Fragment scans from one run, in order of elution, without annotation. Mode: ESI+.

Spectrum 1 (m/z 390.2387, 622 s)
Ion m/z;RA
306.223;999
307.189;195
372.335;116
362.356;54
223.109;43
345.314;25

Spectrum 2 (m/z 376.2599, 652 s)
Ion m/z;RA
358.289;999
293.270;776
292.228;664
291.242;479
331.302;438
359.320;429
306.238;307
209.144;297
302.269;256
274.169;227
275.248;226
260.213;199
316.131;176
318.336;132
210.216;125
303.195;109
332.286;106
294.291;97

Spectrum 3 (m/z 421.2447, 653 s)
Ion m/z;RA
319.201;999
376.329;422
337.208;196
375.339;73
320.202;33

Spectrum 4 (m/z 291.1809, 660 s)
Ion m/z;RA
235.114;999
273.214;386
179.060;303
249.237;201
169.189;94
207.209;71
151.075;67
234.146;63
259.281;42
231.277;39
233.178;37
245.285;37
190.148;34
203.244;33
163.176;32
201.218;31
173.107;31
175.110;30

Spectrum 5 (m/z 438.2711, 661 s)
Ion m/z;RA
393.258;999
309.201;618
375.247;523
308.197;298
392.254;97
128.954;45
202.906;43
374.240;41
203.104;36
312.066;35
226.996;35
404.070;35
320.108;35
148.928;34
186.076;33
267.188;33
116.911;31
285.034;28

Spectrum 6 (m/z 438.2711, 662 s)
Ion m/z;RA
393.261;999
421.267;490
392.247;139
420.406;72

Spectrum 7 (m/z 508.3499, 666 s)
Ion m/z;RA
490.354;999
491.294;715
449.343;643
424.154;405
463.456;341
472.387;320
502.757;319
375.287;286
473.381;275
500.162;232
423.179;224
359.392;214
358.267;214
235.285;198
450.281;193
429.250;177
458.420;164
367.291;150

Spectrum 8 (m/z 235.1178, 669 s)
Ion m/z;RA
134.979;999
165.022;602
179.036;547
217.123;527
97.051;468
175.048;286
112.949;203
151.023;157
161.126;136
193.158;123
137.039;118
207.142;94
189.197;76
149.053;53
83.100;41
177.170;40
85.101;38
203.132;35

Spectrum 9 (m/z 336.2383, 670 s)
Ion m/z;RA
291.146;999
318.372;454
319.297;222
259.101;115
235.088;100
229.226;62
201.162;54
224.195;53
300.268;47
306.028;46
217.098;45
195.168;42
278.820;42
86.078;41
266.185;39
308.309;36
234.230;30
170.105;27

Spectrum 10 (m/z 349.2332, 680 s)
Ion m/z;RA
331.300;999
313.359;178
271.243;155
123.142;152
291.215;138
332.345;138
289.266;123
275.165;103
195.052;93
247.199;77
263.243;66
233.180;66
321.275;65
293.251;58
253.312;58
249.222;55
223.175;52
187.114;42

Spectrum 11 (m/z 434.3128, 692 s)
Ion m/z;RA
403.316;999
416.286;860
323.006;636
417.270;585
376.328;508
375.049;469
324.992;397
350.145;321
346.410;234
389.332;221
321.136;218
388.182;205
349.273;199
321.992;196
353.136;186
233.179;174
399.303;171
377.283;151

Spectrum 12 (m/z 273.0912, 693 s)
Ion m/z;RA
255.053;999
231.202;442
215.150;368
217.182;335
256.011;277
175.071;193
227.206;171
245.270;158
241.189;113
213.147;111
129.001;103
143.125;95
135.045;86
203.184;82
149.111;68
205.134;59
201.111;48
166.004;41

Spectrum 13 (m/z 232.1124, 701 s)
Ion m/z;RA
215.106;999
174.086;486
136.011;290
205.222;201
189.134;192
217.196;163
172.057;157
161.208;127
130.153;101
150.107;85
133.139;67
175.182;67
110.102;65
173.182;61
176.187;58
186.097;53
111.081;44

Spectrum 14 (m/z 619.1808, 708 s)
Ion m/z;RA
533.243;999
193.013;762
602.512;491
385.098;443
148.935;426
601.524;263
453.236;207
534.227;182
235.103;140
559.205;136
261.135;117
306.988;114
341.098;112
506.431;58
600.639;57
517.428;56
583.272;48
217.125;48

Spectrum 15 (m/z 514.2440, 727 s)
Ion m/z;RA
469.380;999
497.515;973
496.393;848
505.675;511
438.299;285
451.354;263
454.262;249
478.739;225
430.467;189
327.240;183
426.295;177
465.412;172
321.275;161
434.165;142
439.185;126
468.405;118
470.283;107
409.369;103

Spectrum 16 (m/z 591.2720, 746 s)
Ion m/z;RA
591.279;999
403.275;173
531.213;109
574.032;97
574.694;73
532.679;53
546.274;53
582.975;49
571.378;46
547.426;42
460.267;42
426.414;41
563.568;34
509.380;32
533.524;32
572.898;32
507.176;31
353.119;30

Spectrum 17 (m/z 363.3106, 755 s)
Ion m/z;RA
195.082;999
345.257;380
257.312;254
132.976;244
88.998;217
177.092;135
319.231;116
307.248;116
279.159;95
205.186;88
327.265;67
303.171;61
320.301;58
301.364;54
275.315;49
305.139;48
149.086;47
163.100;47

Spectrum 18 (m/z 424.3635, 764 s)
Ion m/z;RA
407.386;999
406.409;213
379.423;148
364.286;56
408.183;55
365.212;40
367.269;38
361.285;35
321.233;33
210.158;33
380.332;30
401.070;25
416.369;24
393.341;24
366.193;23

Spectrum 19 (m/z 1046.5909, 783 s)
Ion m/z;RA
1001.559;999
929.354;437
801.508;301
401.068;281
983.661;210
639.377;181
601.527;174
961.969;108
893.416;95
393.348;85
948.493;78
383.194;76
271.116;71
1003.011;70
729.469;65
642.645;59
730.131;57
467.425;56

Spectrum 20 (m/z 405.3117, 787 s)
Ion m/z;RA
170.077;999
169.068;376
387.346;109
187.074;91
171.037;69
292.082;59
155.110;43
388.322;37
219.144;32
370.306;25
347.253;20

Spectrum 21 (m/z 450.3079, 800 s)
Ion m/z;RA
392.270;999
433.143;120
432.346;101
405.311;100
391.240;99
393.113;65
390.139;59
386.452;57
406.969;49
441.115;44
329.247;42
334.309;39
394.099;35
434.366;35
365.214;35
436.241;34
374.978;31
387.280;27

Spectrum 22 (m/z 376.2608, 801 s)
Ion m/z;RA
358.346;999
359.399;881
293.266;309
302.209;269
331.299;209
250.246;160
317.387;159
320.247;150
292.199;137
318.309;136
209.141;134
332.190;122
273.953;113
294.217;107
306.102;99
333.194;96
237.159;95
313.195;94

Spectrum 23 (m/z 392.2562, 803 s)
Ion m/z;RA
308.188;999
307.184;532
374.244;202
306.181;183
309.172;30
140.120;24
293.707;23
329.007;21

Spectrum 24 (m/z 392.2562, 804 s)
Ion m/z;RA
374.336;999
308.221;254
307.216;171
306.239;48
290.225;28

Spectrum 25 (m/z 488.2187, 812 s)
Ion m/z;RA
471.192;999
403.129;628
385.119;217
402.126;214
235.096;183
236.100;169
237.102;132
149.023;63
384.117;62
401.124;49
199.076;42
217.085;41
359.207;36
305.164;35
304.163;33
200.079;31
277.217;30
218.091;30

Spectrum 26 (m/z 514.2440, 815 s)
Ion m/z;RA
496.541;999
497.449;868
505.806;463
469.674;315
451.428;313
506.416;276
433.319;247
425.163;208
507.962;207
453.822;196
503.372;184
479.392;173
370.340;169
482.511;169
264.210;157
456.397;142
335.064;130
495.604;124

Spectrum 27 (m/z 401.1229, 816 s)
Ion m/z;RA
301.182;999
300.248;638
383.226;555
299.243;358
201.070;255
365.388;169
329.240;153
199.047;135
356.319;114
200.090;109
384.128;95
340.331;84
341.047;75
357.267;75
298.297;65
355.287;58
311.293;53
316.079;45

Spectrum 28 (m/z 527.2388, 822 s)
Ion m/z;RA
509.491;999
469.448;696
510.499;533
367.452;492
442.823;398
425.464;383
518.490;381
467.292;254
453.403;244
482.492;195
464.444;182
491.450;179
400.001;166
483.540;157
335.247;154
263.263;152
267.269;147
450.877;140

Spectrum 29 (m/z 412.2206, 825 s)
Ion m/z;RA
355.150;999
356.158;503
412.220;163
313.152;160
257.090;66
298.081;54
271.093;44
328.163;29

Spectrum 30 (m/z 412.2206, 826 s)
Ion m/z;RA
356.189;999
355.173;371
369.269;108
313.206;97
357.172;88
395.402;55
394.348;53
367.278;50

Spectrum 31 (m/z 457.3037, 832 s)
Ion m/z;RA
399.244;999
439.402;229
372.342;111
440.490;86
383.424;80
397.185;56
421.358;47
367.407;46
373.283;45
286.301;44
425.520;41
448.544;38
449.521;34
376.364;32
401.269;32
123.048;32
297.171;29
337.082;29

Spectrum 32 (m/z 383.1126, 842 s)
Ion m/z;RA
297.085;999
365.399;627
148.984;388
235.034;269
323.342;233
338.331;202
364.792;167
249.160;153
327.131;136
347.372;125
337.348;100
298.042;96
267.214;86
271.135;84
281.245;81
269.126;80
261.243;77
309.263;75

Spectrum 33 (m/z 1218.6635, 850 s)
Ion m/z;RA
1201.751;999
1129.648;193
801.534;141
1001.554;138
1201.093;89
729.508;74
401.311;70
601.533;62
1183.779;60
529.276;56
583.344;38
929.753;36
1111.663;28
383.184;23

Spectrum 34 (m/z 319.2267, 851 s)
Ion m/z;RA
165.091;999
273.222;777
319.224;705
261.185;699
137.133;443
111.117;400
255.212;367
149.059;342
121.101;249
301.216;226
151.148;213
149.096;202
177.091;191
135.081;182
109.101;160
128.954;154
95.085;130
139.112;123

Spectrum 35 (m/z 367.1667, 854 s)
Ion m/z;RA
349.305;999
309.101;780
340.169;285
307.255;197
308.324;111
331.352;108
293.337;94
159.945;82
325.340;77
123.042;76
350.260;66
245.231;64
321.257;61
322.253;61
255.301;54
311.201;53
167.125;52
249.265;51

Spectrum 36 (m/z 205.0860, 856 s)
Ion m/z;RA
187.177;999
149.042;899
163.175;573
147.040;533
119.157;157
116.835;149
177.195;117
164.081;71
148.107;70
201.940;44
145.156;42
187.994;41

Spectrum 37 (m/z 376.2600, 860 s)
Ion m/z;RA
358.302;999
359.230;120
293.262;90
313.314;70
98.023;52
302.298;45
316.809;43
344.364;35
318.127;33
123.017;24
271.947;24
330.654;23
331.302;22
320.198;22

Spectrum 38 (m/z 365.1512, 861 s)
Ion m/z;RA
347.338;999
305.337;313
307.316;307
291.273;228
149.071;195
245.143;141
333.325;130
247.160;127
249.302;104
301.278;97
319.301;92
348.429;84
243.240;76
295.295;73
278.123;68
290.270;68
337.395;66
223.094;59

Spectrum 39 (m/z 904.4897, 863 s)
Ion m/z;RA
687.460;999
641.495;393
487.415;353
815.577;324
301.255;312
773.635;285
501.426;241
387.306;195
827.563;188
715.731;180
255.127;138
455.328;124
587.436;110
401.362;101
573.467;101
887.433;89
833.518;85
529.335;69

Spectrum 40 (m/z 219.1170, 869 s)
Ion m/z;RA
91.055;999
141.010;481
191.141;209
201.132;199
163.120;158
178.085;135
159.028;107
135.031;73
149.005;61
177.144;44
147.116;36
123.114;35
184.175;35
145.113;27

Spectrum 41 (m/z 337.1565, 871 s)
Ion m/z;RA
319.313;999
301.325;383
277.313;189
177.186;101
191.215;95
249.286;91
151.159;86
125.054;71
292.293;70
263.329;67
237.207;66
291.334;64
281.144;63
251.214;60
295.334;59
235.221;54
179.194;52
223.206;50

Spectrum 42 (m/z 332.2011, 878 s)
Ion m/z;RA
314.276;999
315.295;919
219.226;226
275.261;226
290.328;190
149.049;158
255.144;147
258.175;137
270.045;131
263.326;127
189.163;126
155.192;126
165.174;115
274.081;96
175.068;88
288.324;83
253.037;80
230.245;79

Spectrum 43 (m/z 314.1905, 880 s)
Ion m/z;RA
297.217;999
296.358;385
219.089;330
184.125;56
279.233;41
185.107;31
298.184;30
272.152;28
255.312;27
149.124;23
256.180;23
193.217;22
261.146;22
183.162;21
192.107;21

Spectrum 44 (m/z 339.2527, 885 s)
Ion m/z;RA
321.265;999
217.092;559
303.259;102
219.114;71
151.109;70
311.244;67
322.255;50
293.275;49
283.209;48
207.203;43
123.152;41
265.309;38
279.116;36
205.118;33
281.332;32
247.297;26
285.310;25
218.220;25

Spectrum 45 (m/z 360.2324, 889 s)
Ion m/z;RA
342.223;999
300.296;649
343.384;557
300.942;497
249.154;370
315.238;334
316.069;290
318.226;261
277.220;235
179.968;207
304.209;172
303.334;169
318.921;162
272.253;160
331.215;150
268.275;140
162.044;136
297.040;131

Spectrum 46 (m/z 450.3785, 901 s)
Ion m/z;RA
433.310;999
289.150;202
144.999;124
361.275;53
217.197;37

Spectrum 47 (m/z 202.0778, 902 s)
Ion m/z;RA
202.078;999
142.159;38

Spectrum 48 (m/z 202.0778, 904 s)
Ion m/z;RA
184.218;999
142.156;562
142.949;247
178.126;196
163.050;166
198.107;108
167.196;108
154.119;74
102.039;59
153.121;46

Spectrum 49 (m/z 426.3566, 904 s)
Ion m/z;RA
193.050;999
128.954;459
149.024;340
189.776;295
244.073;279
420.121;271
123.117;260
113.123;220

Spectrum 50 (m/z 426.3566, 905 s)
Ion m/z;RA
409.397;999
418.047;908
408.293;613
381.384;417
363.408;330
397.706;206
337.284;170
395.324;162
352.924;161
394.288;148
305.719;145
341.246;143
351.319;141
391.419;135
248.140;132
348.168;130
296.277;125
307.022;118

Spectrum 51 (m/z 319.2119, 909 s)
Ion m/z;RA
263.133;999
207.076;242
301.316;147
197.107;146
300.698;22
261.230;21
245.149;20
137.044;20

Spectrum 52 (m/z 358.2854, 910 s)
Ion m/z;RA
341.157;999
229.142;530
228.156;408
227.161;155
302.221;21

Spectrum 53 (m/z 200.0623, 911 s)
Ion m/z;RA
200.062;999
200.202;144
200.237;65
199.055;24
200.162;16
200.101;14
199.112;10
199.148;8
200.006;6
199.175;5

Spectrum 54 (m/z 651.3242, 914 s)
Ion m/z;RA
633.451;999
591.602;501
607.007;492
638.784;481
593.398;466
575.628;351
542.859;342
383.340;294
337.253;292
253.186;286
423.436;279
577.585;260
563.281;243
588.124;233
634.466;229
537.168;228
280.191;223
500.949;220

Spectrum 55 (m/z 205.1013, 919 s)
Ion m/z;RA
135.088;999
149.177;312
187.114;103
177.167;61
188.193;59
146.949;54
68.940;41
97.095;41
202.200;39
99.050;29
160.102;27
121.057;26

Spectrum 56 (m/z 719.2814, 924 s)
Ion m/z;RA
710.586;999
674.565;207
701.813;174
702.612;91
610.355;81
418.377;49
711.530;47
665.670;46
692.850;36
510.209;32
401.288;28
419.365;26
601.538;24
611.034;22
402.275;21

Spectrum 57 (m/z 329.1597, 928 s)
Ion m/z;RA
268.263;999
98.984;921
209.096;521
187.112;315
174.992;231
245.117;146
226.887;131
176.989;89
269.191;89
149.061;72
231.061;56
177.171;52
97.047;49

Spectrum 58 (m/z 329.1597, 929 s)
Ion m/z;RA
273.005;999
268.191;376
252.971;375
269.149;363
213.085;226
311.213;218
217.052;193
209.080;185
251.030;180
187.134;95
245.220;79
312.145;50
259.136;48
227.208;37
283.178;36
161.044;36
174.957;34
149.048;33

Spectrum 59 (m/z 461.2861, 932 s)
Ion m/z;RA
140.144;999
461.286;778
348.289;641
447.239;418
305.860;393

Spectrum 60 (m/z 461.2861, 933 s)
Ion m/z;RA
443.224;999
348.390;716
444.370;671
401.169;431
349.376;301
321.301;280
425.427;222
403.181;191
339.216;188
303.285;163
341.173;148
371.000;125
376.365;120
405.182;116
374.358;114
373.411;105
340.340;102
316.255;98

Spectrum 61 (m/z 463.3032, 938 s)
Ion m/z;RA
405.368;999
454.859;727
446.158;427
445.388;388
370.956;279
455.474;268
403.255;149
376.404;108
362.374;74
379.089;65
427.477;64
406.463;36
407.309;36
378.163;33
209.119;33
342.152;32
359.356;30
429.479;30

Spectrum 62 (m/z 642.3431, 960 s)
Ion m/z;RA
475.370;999
625.460;442
325.219;287
419.331;277
586.387;190
327.269;173
191.156;163
589.359;149
493.365;140
321.239;113
457.414;112
624.448;99
607.563;91
173.196;86
629.887;72
631.243;56
135.110;51
209.044;50

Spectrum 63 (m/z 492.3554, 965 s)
Ion m/z;RA
405.265;999
474.354;180
483.895;138
475.463;133
447.417;83
484.506;64
459.560;44
476.245;31
137.938;30
380.292;29
445.447;27
429.397;26
434.504;25
393.380;23
448.137;23
377.375;22
432.054;21
220.162;21

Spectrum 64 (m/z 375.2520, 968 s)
Ion m/z;RA
375.251;999
291.194;892
274.168;59
318.180;56
255.230;54
259.145;42
256.235;29
128.954;27
332.231;26
173.132;22
207.136;21

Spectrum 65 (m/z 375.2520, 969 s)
Ion m/z;RA
291.214;999
274.239;731
357.371;468
259.155;403
318.350;250
358.395;195
255.292;150
317.333;149
301.310;131
330.363;119
366.862;119
292.327;105
333.339;102
329.346;92
331.267;67
347.328;65
293.330;63
332.226;59

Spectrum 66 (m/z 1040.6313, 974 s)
Ion m/z;RA
1023.711;999
919.675;263
329.198;183
477.426;144
1022.840;100
309.216;39
353.316;39
311.242;34
251.139;32
979.916;25
415.382;24
397.330;22
529.451;22
935.588;21
505.336;21
265.174;20

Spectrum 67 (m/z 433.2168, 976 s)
Ion m/z;RA
415.271;999
104.993;380
309.257;372
424.788;215
320.999;204
193.031;114
416.375;87
313.346;86
322.976;70
414.418;67
387.375;54
397.357;49
208.915;46
370.456;44
318.974;42
375.238;38
373.236;34
275.199;33

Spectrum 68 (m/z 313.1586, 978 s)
Ion m/z;RA
295.115;999
217.055;669
235.115;436
253.162;325
90.991;281
284.301;131
285.336;120
257.173;97
281.284;93
149.108;64
294.165;52
270.308;39
205.084;38
267.186;34
271.200;32
207.169;32
183.030;28
296.337;26

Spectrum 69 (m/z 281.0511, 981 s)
Ion m/z;RA
263.230;999
223.182;145
221.140;122
235.275;108
264.269;90
123.062;71
239.264;70
225.213;60
197.170;58
163.156;54
155.169;50
141.090;47
161.126;46
149.065;41
121.123;41
134.929;39
110.976;38
244.177;37

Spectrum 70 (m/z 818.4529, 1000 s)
Ion m/z;RA
810.282;999
801.598;878
773.955;398
418.417;311
610.088;268
710.164;259
774.613;237
401.320;175
765.355;153
601.530;132
633.793;89
618.502;83
792.726;74
729.492;73
529.449;63
509.862;62
784.270;61
783.414;57

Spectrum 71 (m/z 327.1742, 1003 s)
Ion m/z;RA
207.124;999
169.068;658
309.273;556
251.096;377
205.090;187
267.230;157
214.158;104
249.124;101
223.071;85
221.128;75
225.171;58
209.185;57
231.232;55
271.244;47
105.047;41
123.129;37
291.321;37
175.013;36

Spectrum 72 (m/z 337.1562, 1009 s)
Ion m/z;RA
319.234;999
291.299;114
301.319;102
279.307;72
239.230;61
281.303;51
263.184;42
191.200;40
211.092;37
259.277;36
193.180;36
209.227;35
111.144;31
251.818;29
123.124;28
221.086;28
205.242;28
309.298;28

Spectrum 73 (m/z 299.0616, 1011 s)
Ion m/z;RA
281.283;999
283.132;403
282.268;367
239.240;322
253.297;311
263.315;205
271.298;150
199.116;127
169.158;126
144.165;97
264.241;89
245.243;80
221.272;72
151.054;57
195.240;55
256.264;50
194.154;44
115.062;44

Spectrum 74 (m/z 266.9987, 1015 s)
Ion m/z;RA
249.260;999
231.240;297
221.265;278
211.209;253
209.256;154
155.077;141
109.131;127
151.117;114
207.182;100
179.102;92
95.088;88
248.295;87
137.092;87
169.086;83
250.236;76
235.191;53
203.172;51
161.126;49

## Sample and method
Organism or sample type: Homo sapiens
Acquired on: LTQ Orbitrap Velos
This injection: time: 12 h; treatment: icMERS-CoV infection; method: lipidomics LC-MS/MS, positive mode, HSS T3, LTQ Orbitrap Velos; material: primary lung fibroblasts
Data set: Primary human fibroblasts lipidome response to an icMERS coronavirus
